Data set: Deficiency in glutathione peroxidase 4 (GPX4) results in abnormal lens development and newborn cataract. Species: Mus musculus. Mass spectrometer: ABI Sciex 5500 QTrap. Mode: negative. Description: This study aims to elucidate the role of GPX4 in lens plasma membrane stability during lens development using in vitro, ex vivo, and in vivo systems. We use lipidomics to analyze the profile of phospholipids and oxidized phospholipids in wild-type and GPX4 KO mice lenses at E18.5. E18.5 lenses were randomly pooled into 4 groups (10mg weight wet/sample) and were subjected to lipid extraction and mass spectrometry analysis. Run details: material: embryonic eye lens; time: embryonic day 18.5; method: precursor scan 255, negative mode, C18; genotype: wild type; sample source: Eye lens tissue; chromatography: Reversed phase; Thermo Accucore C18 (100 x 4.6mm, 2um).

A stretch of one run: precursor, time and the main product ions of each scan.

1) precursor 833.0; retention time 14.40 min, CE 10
strong (>30%): 281.2 309.3 455.1 508.2 772.4 773.5
medium (5-30%): 282.2 283.3 310.3 374.0 449.5 488.2 490.3 507.2 509.3 568.9 581.8 602.9 654.8 669.0 713.0 773.0

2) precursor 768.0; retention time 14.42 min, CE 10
strong (>30%): 443.9 497.9
medium (5-30%): 333.9 382.9 480.3 543.9 581.8 601.9 643.8 648.0

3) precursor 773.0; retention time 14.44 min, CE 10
strong (>30%): 281.2 283.3 309.3 380.9 505.0 527.0 548.9 568.9 588.8 608.9 628.9 672.9 712.9 752.9 772.9
medium (5-30%): 311.1 467.0 481.0 488.9 573.0 592.9 652.9

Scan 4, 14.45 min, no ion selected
strong (>30%): 718.8 779.0 805.4
medium (5-30%): 702.2 730.9 745.4 764.1 790.9
weak (<5%): 832.8

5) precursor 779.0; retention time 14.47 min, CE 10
strong (>30%): 255.2 480.2 719.4
medium (5-30%): 256.3 298.9 420.9 426.9 435.0 463.2 481.2 492.9 509.0 555.0 598.9 718.4 718.8 738.8 758.9 778.9
weak (<5%): 391.2 486.9 698.8

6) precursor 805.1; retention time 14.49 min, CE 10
strong (>30%): 255.2 256.2 745.4
medium (5-30%): 255.5 281.2 282.3 480.2 481.3 506.2 507.2 509.3 542.9 744.4 746.0
weak (<5%): 599.0

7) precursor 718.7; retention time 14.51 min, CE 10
strong (>30%): 255.2
medium (5-30%): 255.8 327.0 329.0 389.0 398.9 429.2 455.0 455.9 480.2 494.9 558.9 572.9 578.8 619.0 638.9 658.9 678.9 698.9 718.3 718.9
weak (<5%): 451.0

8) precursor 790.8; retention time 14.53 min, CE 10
strong (>30%): 255.2 492.2 730.4
medium (5-30%): 403.2 421.2 466.3 474.2 492.8 584.8 587.0 590.8 690.8
weak (<5%): 491.0 526.9 646.9

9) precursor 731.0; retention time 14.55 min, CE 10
strong (>30%): 305.1 591.0 710.9 730.9
medium (5-30%): 307.1 333.0 379.2 395.0 447.0 452.9 486.9 505.0 516.9 531.0 547.0 586.9 610.8 627.0 630.9 650.8 670.9 690.8

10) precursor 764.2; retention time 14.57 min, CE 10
strong (>30%): 255.2 466.3 704.4
medium (5-30%): 377.2 389.9 409.2 445.9 448.2 469.0 475.9 500.0 519.9 523.9 531.9 557.9 619.9 663.9 723.9 743.9 763.9 764.3
weak (<5%): 521.0

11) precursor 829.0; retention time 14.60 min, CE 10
strong (>30%): 769.5
medium (5-30%): 317.0 456.9 461.0 474.9 480.9 490.9 493.0 498.9 564.9 576.9 593.0 604.9 624.9 642.9 644.9 662.8 684.9 728.9 768.8 788.9 828.8

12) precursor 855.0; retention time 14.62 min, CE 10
strong (>30%): 795.4
medium (5-30%): 303.2 313.0 319.1 331.2 413.9 427.0 500.8 564.9 568.9 586.9 649.0 670.9 714.8 794.7 834.8 854.8
weak (<5%): 305.0 320.9 466.9 477.9 694.8

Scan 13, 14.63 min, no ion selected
strong (>30%): 718.8 778.9 805.7
medium (5-30%): 359.9 702.2 745.0 764.7 770.1 790.7 833.0
weak (<5%): 301.2

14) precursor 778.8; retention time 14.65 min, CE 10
strong (>30%): 255.2 480.2 718.4
medium (5-30%): 462.2 592.9 719.2
weak (<5%): 473.1

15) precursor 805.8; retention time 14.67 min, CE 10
strong (>30%): 255.2 282.2 745.4
medium (5-30%): 256.2 281.2 435.0 480.2 480.3 481.2 506.3 507.2 746.5 805.8
weak (<5%): 508.2

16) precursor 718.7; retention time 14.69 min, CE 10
strong (>30%): 255.2 480.2 718.9
medium (5-30%): 372.9 390.1 439.0 446.0 453.0 454.9 475.0 494.9 514.9 519.0 530.0 555.0 574.9 594.9 598.8 618.9 658.9 678.9 718.4

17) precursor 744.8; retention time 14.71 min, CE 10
strong (>30%): 255.2 281.2 480.2 684.9 744.8
medium (5-30%): 341.0 346.9 394.9 399.0 424.9 429.0 432.9 463.0 473.0 476.9 506.2 518.9 520.8 537.0 581.0 644.8 724.9

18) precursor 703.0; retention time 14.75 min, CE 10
strong (>30%): 323.0 362.2 398.9 419.0 430.9 453.9 458.9 478.9 502.9 515.0 519.0 538.9 543.0 546.9 558.9 576.9 642.8 663.0 682.9 703.0
medium (5-30%): 391.2 441.0

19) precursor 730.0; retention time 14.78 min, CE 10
strong (>30%): 255.2 492.3 609.9 649.9 669.9 689.9 729.9
medium (5-30%): 322.0 394.0 403.2 417.9 446.0 459.9 465.9 476.0 505.9 545.9 566.0 584.0 585.9 629.9 709.9

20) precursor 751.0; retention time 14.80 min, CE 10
strong (>30%): 377.0 487.0 506.9 526.9 546.8 584.9 610.9 630.9 690.9 730.9 750.9
medium (5-30%): 315.1 317.1 335.5 343.0 345.0 419.0 431.0 461.0 533.2 606.9 670.8

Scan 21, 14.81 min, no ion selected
strong (>30%): 718.8 778.8 805.9
medium (5-30%): 321.2 339.3 731.1 745.9 763.5 791.0
weak (<5%): 315.6 419.4

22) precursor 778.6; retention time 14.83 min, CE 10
strong (>30%): 255.2 480.2 718.4
medium (5-30%): 462.2

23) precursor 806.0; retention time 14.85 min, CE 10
strong (>30%): 255.2 282.3 283.2 508.3 746.4
medium (5-30%): 255.4 256.3 281.2 338.9 469.9 507.3 532.0 581.8 706.2 745.5

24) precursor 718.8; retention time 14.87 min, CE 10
strong (>30%): 255.2
medium (5-30%): 255.5 255.8 326.9 337.0 357.0 375.0 423.0 427.0 439.0 448.9 514.9 519.1 552.9 554.9 559.0 574.9 578.9 635.0 639.0 678.9 718.9

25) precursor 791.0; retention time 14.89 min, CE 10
strong (>30%): 255.2 492.3 730.4 731.4 790.9
medium (5-30%): 403.2 461.0 466.3 474.3 474.9 487.0 492.8 493.3 512.8 526.9 550.9 611.0 651.0 686.9 690.9 730.8 770.9

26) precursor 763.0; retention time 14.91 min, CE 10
strong (>30%): 716.4 742.9 762.9
medium (5-30%): 305.0 406.2 453.0 498.9 514.9 518.9 538.9 556.9 558.9 582.9 602.9 616.9 618.9 642.8 662.8 682.9 702.9 717.5 722.8

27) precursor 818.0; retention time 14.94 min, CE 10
strong (>30%): 311.0 440.8 490.1 493.2 501.9 618.0 737.9 777.9 797.9 817.8 818.0
medium (5-30%): 330.1 408.0 462.9 488.0 492.3 518.0 525.9 532.0 567.9 753.8 757.6

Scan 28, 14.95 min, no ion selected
strong (>30%): 718.6 745.6 779.0 790.9 806.0
medium (5-30%): 449.0 541.5 702.3 833.0
weak (<5%): 402.9

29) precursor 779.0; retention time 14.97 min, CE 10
strong (>30%): 255.2 658.9 718.4 719.4
medium (5-30%): 256.2 340.9 412.9 454.9 473.0 480.2 481.2 494.9 514.9 520.9 531.0 534.9 592.9 614.9 619.1 719.0 758.8 778.8

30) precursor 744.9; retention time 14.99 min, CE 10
strong (>30%): 281.2 432.9 560.9 604.9 640.9 644.9 664.9 724.9 744.9
medium (5-30%): 393.0 411.0 429.9 488.8 490.9 494.9 498.9 501.0 580.9 600.8 624.9 684.9 705.0

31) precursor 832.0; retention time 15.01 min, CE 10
strong (>30%): 281.2 309.3 508.2 771.5 772.4
medium (5-30%): 283.3 311.4 405.9 490.2 533.8 791.8
weak (<5%): 772.0

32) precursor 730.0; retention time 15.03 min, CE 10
strong (>30%): 255.3 378.0 379.1 387.9 405.9 423.9 456.0 492.3 545.9 629.9 649.9 670.0 709.9 729.9
medium (5-30%): 366.0 466.3 483.9 529.9 565.9 586.0 589.9 609.8

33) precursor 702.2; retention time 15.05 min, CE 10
strong (>30%): 328.0 457.9 489.9 497.9 601.9 621.9 642.0 661.9 701.9
medium (5-30%): 283.2 301.0 335.1 389.9 400.0 438.2 515.9 522.0 541.9 581.9 595.9 681.8 702.4

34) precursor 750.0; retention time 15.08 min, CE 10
strong (>30%): 690.3 729.9 749.9
medium (5-30%): 227.3 303.2 323.0 374.1 393.1 413.1 442.0 452.2 459.9 474.1 530.0 545.9 581.9 629.9 645.9 650.1 666.0 689.9 709.9

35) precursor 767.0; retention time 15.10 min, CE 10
strong (>30%): 319.0 328.9 353.3 361.0 378.9 385.0 442.9 494.8 496.9 502.9 533.0 560.9 562.9 580.8 602.9 622.9 666.9 686.9 706.9 726.9 746.9 766.8

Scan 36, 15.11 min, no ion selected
strong (>30%): 746.2 778.8 806.4
medium (5-30%): 342.1 358.8 718.4 731.1 767.3 791.2 833.5
weak (<5%): 378.5 418.4 598.1

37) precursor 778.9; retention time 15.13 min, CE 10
strong (>30%): 255.2 480.2 718.4
medium (5-30%): 256.2 405.0 459.5 462.2 518.9 534.9 575.0 638.8 718.8 719.4 739.5 759.0 778.8
weak (<5%): 255.6 384.9 473.0 555.0

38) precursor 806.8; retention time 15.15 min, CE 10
strong (>30%): 255.2 508.2 746.4
medium (5-30%): 283.2 298.9 389.0 462.1 483.0 539.0 610.9 766.9
weak (<5%): 543.2

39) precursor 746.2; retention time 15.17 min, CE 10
strong (>30%): 283.2 417.9 458.0 471.0 508.2 535.9 726.0 745.9 746.5
medium (5-30%): 255.3 453.9 492.0 499.9 541.8 665.8

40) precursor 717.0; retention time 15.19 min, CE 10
strong (>30%): 492.9 636.9 676.9 696.9 716.9
medium (5-30%): 311.0 342.9 350.9 412.9 431.0 453.0 466.9 469.0 472.9 490.9 508.9 516.9 530.9 571.0 573.0 596.9 656.9

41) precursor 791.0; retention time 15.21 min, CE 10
strong (>30%): 255.2 492.3
medium (5-30%): 307.0 381.1 403.2 437.2 466.2 474.3 480.9 493.3 505.9 526.9 562.9 564.9 567.0 670.9 730.4 730.9 731.4 750.8 771.0 791.0

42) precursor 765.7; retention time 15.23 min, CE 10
strong (>30%): 255.2 466.2 467.3 705.4 765.8
medium (5-30%): 256.2 346.0 377.1 386.0 391.9 396.4 406.0 428.1 448.3 474.0 480.0 564.7 597.8 623.9 719.7 725.8 765.4

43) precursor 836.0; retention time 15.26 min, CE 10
strong (>30%): 649.9 730.5 775.9 815.9 835.8
medium (5-30%): 310.3 311.3 439.0 492.3 497.9 531.9 551.9 567.9 583.9 591.9 631.9 655.9 695.9 715.9 732.0 735.9 775.4

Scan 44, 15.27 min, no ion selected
strong (>30%): 746.6 778.9 806.3
medium (5-30%): 342.3 358.2 380.9 718.4 730.9 765.7 772.0 791.0 833.2
weak (<5%): 701.1

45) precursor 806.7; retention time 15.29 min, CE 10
strong (>30%): 255.3 283.2 508.2 746.4
medium (5-30%): 282.2 358.1 490.3 500.8 594.8 601.0 746.9 806.9
weak (<5%): 311.2 407.0 452.9 558.9

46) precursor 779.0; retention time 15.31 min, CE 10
strong (>30%): 255.2 718.5 719.4
medium (5-30%): 319.0 364.9 374.8 414.9 467.0 474.9 478.9 480.1 481.2 488.8 494.9 536.9 539.9 554.8 598.8 619.0 698.9 718.8 778.8

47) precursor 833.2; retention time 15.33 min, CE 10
strong (>30%): 309.3 310.3 509.2 773.4
medium (5-30%): 281.2 282.2 283.4 327.0 342.8 350.9 353.0 355.1 392.9 435.0 460.9 468.0 491.2 496.9 508.2 564.9 568.9 772.4

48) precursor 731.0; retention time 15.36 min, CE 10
strong (>30%): 327.0 403.1 416.9 426.9 436.9 446.9 451.0 473.1 478.9 492.3 506.9 546.9 564.9 566.9 568.8 611.0 626.9 630.8 650.8 652.8 671.0 730.9

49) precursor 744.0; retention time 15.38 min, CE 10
strong (>30%): 255.3 281.2 366.0 440.0 480.2 519.9 539.9 559.9 703.9 723.8 743.9 744.0 744.4
medium (5-30%): 283.2 431.9 462.1 476.0 491.9 556.1 623.9 663.9 683.9

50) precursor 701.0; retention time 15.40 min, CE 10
strong (>30%): 464.9 516.9 620.9 640.9 660.9 680.9 700.9
medium (5-30%): 349.1 363.0 385.1 388.9 416.9 437.2 455.0 470.9 476.9 492.9 496.9 560.9 580.9 581.2 601.0

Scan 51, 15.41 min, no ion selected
strong (>30%): 718.4 745.5 778.9 806.5
medium (5-30%): 359.1 378.9 383.9 397.3 439.0 472.9 502.2 689.8 702.4 730.6 764.8 791.8

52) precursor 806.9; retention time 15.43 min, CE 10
strong (>30%): 255.2 508.2 746.4
medium (5-30%): 283.3 299.9 352.9 391.0 502.8 514.0 517.0 617.9 646.9 686.8 700.8 703.1 707.0 747.4
weak (<5%): 382.0 389.0 555.0 620.9 659.6

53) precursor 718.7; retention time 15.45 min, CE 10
strong (>30%): 255.3 369.0 387.0 423.0 437.0 514.9 538.9 638.9 678.9 718.4 718.9
medium (5-30%): 333.0 388.0 448.9 461.0 491.0 507.0 530.8 547.0 554.9 658.9 698.8

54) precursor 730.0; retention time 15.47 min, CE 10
strong (>30%): 492.3 504.0 545.9 601.9 629.9 669.9 689.9 709.8 729.9
medium (5-30%): 367.9 384.9 403.9 412.0 412.9 427.9 435.9 479.9 485.9 506.0 537.9 569.9 650.0

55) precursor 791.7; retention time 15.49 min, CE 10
strong (>30%): 255.2 492.3 493.2 731.4
medium (5-30%): 256.2 327.4 348.0 431.0 475.2 491.0 527.8 543.9 732.0 771.8 791.8
weak (<5%): 404.2 435.0 451.9 474.2

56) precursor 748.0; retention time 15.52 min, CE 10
strong (>30%): 548.0 567.9 687.9 707.9 727.9 747.9
medium (5-30%): 352.0 386.0 431.9 455.9 462.0 483.9 501.9 511.9 517.9 523.9 543.9 545.9 594.0 608.0 620.1 667.9

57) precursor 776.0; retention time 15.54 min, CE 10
strong (>30%): 511.9 522.0 655.9 715.4 716.4 735.9 776.0
medium (5-30%): 312.4 369.0 398.0 433.0 491.9 531.9 548.0 555.8 571.9 592.0 615.8 631.9 636.0 647.9 696.0

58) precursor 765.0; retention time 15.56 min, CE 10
strong (>30%): 540.9 580.9 624.9 684.9 724.9 744.9 764.9
medium (5-30%): 255.3 299.1 392.9 426.9 480.9 500.9 516.9 538.9 564.8 576.9 604.9 618.9 644.8 664.9 705.4

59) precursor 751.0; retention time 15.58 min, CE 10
strong (>30%): 365.0 434.9 486.9 503.0 506.9 526.9 630.9 670.9 690.9 730.9 750.9
medium (5-30%): 410.9 453.0 458.9 518.9 522.9 546.9 566.9 586.9 590.9 602.9 710.9

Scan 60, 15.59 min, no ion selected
strong (>30%): 718.6 745.5 779.0 806.1
medium (5-30%): 302.2 315.0 322.3 339.1 342.9 350.0 359.1 405.7 442.5 513.8 544.0 574.8 620.0 692.6 701.3 730.9 764.8 790.9
